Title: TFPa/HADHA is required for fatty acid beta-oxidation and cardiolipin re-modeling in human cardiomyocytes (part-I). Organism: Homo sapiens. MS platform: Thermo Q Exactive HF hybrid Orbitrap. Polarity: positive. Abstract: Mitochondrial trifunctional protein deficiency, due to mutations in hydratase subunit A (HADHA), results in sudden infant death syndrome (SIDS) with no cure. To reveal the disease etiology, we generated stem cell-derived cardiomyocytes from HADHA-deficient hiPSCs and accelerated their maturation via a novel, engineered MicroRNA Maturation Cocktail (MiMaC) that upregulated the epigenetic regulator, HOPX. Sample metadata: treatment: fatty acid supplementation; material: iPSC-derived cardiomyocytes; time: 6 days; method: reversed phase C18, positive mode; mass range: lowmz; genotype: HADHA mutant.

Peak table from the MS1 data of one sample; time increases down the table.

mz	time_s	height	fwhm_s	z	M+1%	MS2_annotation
130.1591	760	6.2e7	211	1	0	C8H20N+
131.1623	760	5.8e6	15	-	-
435.3216	760	5.8e5	19	-	-
228.1049	760	3.8e6	27	-	-	C11H18NO2S+
132.1382	760	1.7e6	12	1	9
414.2695	760	8.7e5	17	1	19
302.1444	760	2.7e6	10	1	12
206.8940	760	3.7e5	2	-	-
537.3946	760	2.7e5	3	1	25
216.9226	761	1.8e6	3	-	-
218.9198	761	5.7e5	3	-	-
579.2928	761	3.8e5	8	1	39
342.8689	761	3.6e5	2	-	-
410.8562	761	3.1e5	2	-	-
420.8848	761	9.4e5	2	-	-
352.8974	761	7.9e5	2	-	-
488.8722	761	7.6e5	2	-	-
178.0950	761	6.3e5	3	-	-
284.9104	761	2.8e5	2	-	-
226.9514	762	5.7e6	2	-	-
317.1150	762	2.3e6	3	1	20
362.9263	762	1.7e6	2	-	-
430.9137	762	1.7e6	2	-	-
247.1665	762	1.5e6	4	1	13
236.0721	762	1.4e6	231	-	-
129.1023	762	1.0e6	6	-	-
498.9010	762	9.0e5	2	-	-
158.9640	762	7.5e5	3	-	-
130.1636	762	7.2e5	8	-	-
294.9390	762	7.0e5	2	-	-
429.2401	762	6.0e5	3	1	32
472.9018	762	4.2e5	2	-	-
130.1663	762	3.1e5	6	-	-
540.8890	762	2.8e5	3	-	-
422.8819	762	2.6e5	2	-	-
185.1149	762	2.5e5	11	-	-
186.0581	762	3.1e7	3	1	6
156.1131	762	1.9e6	6	1	11
300.1446	762	1.8e6	3	-	-
242.1206	762	1.3e6	3	-	-
187.0575	762	1.3e6	3	1	14
258.0975	762	7.0e5	5	-	-
200.0738	762	6.1e5	5	-	-
488.9556	762	3.8e5	1	-	-
218.1209	762	2.5e5	4	-	-
284.9934	763	9.7e5	2	-	-
128.9535	763	9.5e5	1	-	-
198.9566	763	9.3e5	2	-	-
146.1652	763	7.0e5	2	-	-
420.9680	763	5.3e5	2	-	-
352.9809	763	2.5e5	2	-	-
264.9283	763	5.2e5	3	-	-
252.0456	763	4.6e5	9	1	9
203.2229	763	3.0e5	2	-	-
214.0692	763	2.9e5	4	-	-
188.9278	763	2.8e5	2	-	-
128.9536	764	1.3e6	2	-	-
164.9205	764	5.8e5	10	-	-
258.1498	764	2.8e5	5	-	-
325.2204	765	7.4e5	7	1	14
163.1328	765	2.9e6	6	-	-
430.9137	765	5.8e5	4	-	-
420.8848	765	4.4e5	4	-	-
352.8974	765	4.1e5	4	-	-
130.1615	766	3.1e5	2	-	-
214.1087	766	2.8e5	10	-	-
158.0270	768	6.8e6	5	-	-
163.1328	771	2.7e6	6	-	-
